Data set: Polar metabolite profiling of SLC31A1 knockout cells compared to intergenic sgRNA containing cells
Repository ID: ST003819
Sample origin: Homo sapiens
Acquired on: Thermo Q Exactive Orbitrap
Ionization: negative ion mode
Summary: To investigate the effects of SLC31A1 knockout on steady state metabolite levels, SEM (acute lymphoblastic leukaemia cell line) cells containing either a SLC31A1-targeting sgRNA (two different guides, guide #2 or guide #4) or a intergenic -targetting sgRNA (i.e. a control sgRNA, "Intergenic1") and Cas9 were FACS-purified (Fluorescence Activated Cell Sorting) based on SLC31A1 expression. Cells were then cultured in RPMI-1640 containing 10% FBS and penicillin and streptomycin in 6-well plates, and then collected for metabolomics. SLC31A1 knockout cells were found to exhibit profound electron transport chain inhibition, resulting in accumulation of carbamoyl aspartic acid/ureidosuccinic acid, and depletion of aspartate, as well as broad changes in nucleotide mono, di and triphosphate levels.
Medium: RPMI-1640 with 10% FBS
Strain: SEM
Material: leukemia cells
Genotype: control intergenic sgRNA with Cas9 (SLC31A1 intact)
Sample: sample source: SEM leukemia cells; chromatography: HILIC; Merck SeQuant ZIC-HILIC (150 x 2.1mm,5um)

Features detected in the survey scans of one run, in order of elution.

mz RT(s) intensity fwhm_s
144.945 722 9.8e4 15
203.983 722 9.7e4 6
510.957 722 9.6e4 11
340.982 722 9.1e4 9
282.957 723 6.7e5 9
221.939 723 6.4e5 11
616.909 723 2.7e5 12
454.871 723 2.6e5 8
200.953 723 1.9e5 12
281.961 723 1.3e5 7
322.971 723 1.1e5 14
191.965 723 1.1e5 15
262.025 723 1.0e5 9
136.936 723 9.1e4 7
186.965 723 9.0e4 13
400.984 723 8.9e4 13
209.976 725 1.0e6 15
200.965 725 8.6e5 15
269.943 725 7.0e5 16
594.926 725 6.5e5 11
110.970 725 5.1e5 14
202.941 725 2.7e5 13
426.894 725 2.3e5 16
88.965 725 1.9e5 15
306.926 725 1.6e5 11
392.923 725 1.5e5 14
391.927 725 1.1e5 14
136.040 725 8.8e4 22
289.949 726 1.4e6 16
348.917 726 1.2e6 15
504.929 726 8.4e5 16
251.961 726 3.7e5 13
271.938 726 3.5e5 15
272.936 726 2.2e5 14
138.988 726 2.2e5 13
402.995 726 2.1e5 13
76.970 727 8.6e5 11
198.954 727 8.2e5 19
365.931 727 6.8e5 18
391.033 727 5.9e5 11
444.904 727 4.2e5 18
192.962 727 4.0e5 16
347.920 727 3.1e5 15
199.954 727 1.3e5 14
261.073 727 1.0e5 12
469.904 727 8.4e4 7
197.958 728 2.6e5 18
390.036 728 1.8e5 12
470.901 728 1.2e5 16
443.908 728 1.1e5 18
340.931 728 9.8e4 14
96.960 729 5.0e5 5
363.057 729 4.0e5 13
203.020 729 3.0e5 12
185.009 729 1.2e5 16
200.998 729 1.1e5 32
377.073 729 1.0e5 9
243.014 729 1.0e5 16
220.025 729 9.4e4 11
389.985 730 2.3e5 14
442.017 730 1.6e5 18
160.025 730 1.2e5 12
208.938 730 1.1e5 11
273.025 732 5.7e5 14
347.062 732 1.6e5 26
475.002 732 1.2e5 11
387.057 732 1.1e5 56
171.030 732 1.1e5 19
199.024 732 8.8e4 14
390.981 733 9.0e5 13
204.999 733 6.2e5 13
108.004 733 5.3e5 15
333.046 733 2.3e5 13
393.068 733 1.7e5 14
329.052 733 1.1e5 29
289.020 733 1.0e5 27
198.011 733 1.0e5 11
189.040 733 1.0e5 21
277.057 733 8.4e4 11
293.051 734 1.3e6 13
351.038 734 1.2e6 11
128.035 734 1.2e6 212
492.932 734 7.6e5 6
267.036 734 4.7e5 11
252.915 734 4.4e5 7
391.019 734 4.0e5 7
350.041 734 3.2e5 9
127.004 734 3.1e5 19
373.041 734 2.2e5 13
112.988 734 1.4e5 6
304.982 734 1.4e5 7
131.035 734 1.3e5 20
509.059 734 1.2e5 7
154.007 734 1.2e5 33
330.892 734 1.1e5 5
98.956 734 1.0e5 7
336.899 734 1.0e5 7
247.046 734 9.0e4 15
138.971 735 4.7e5 9
99.009 735 4.0e5 13
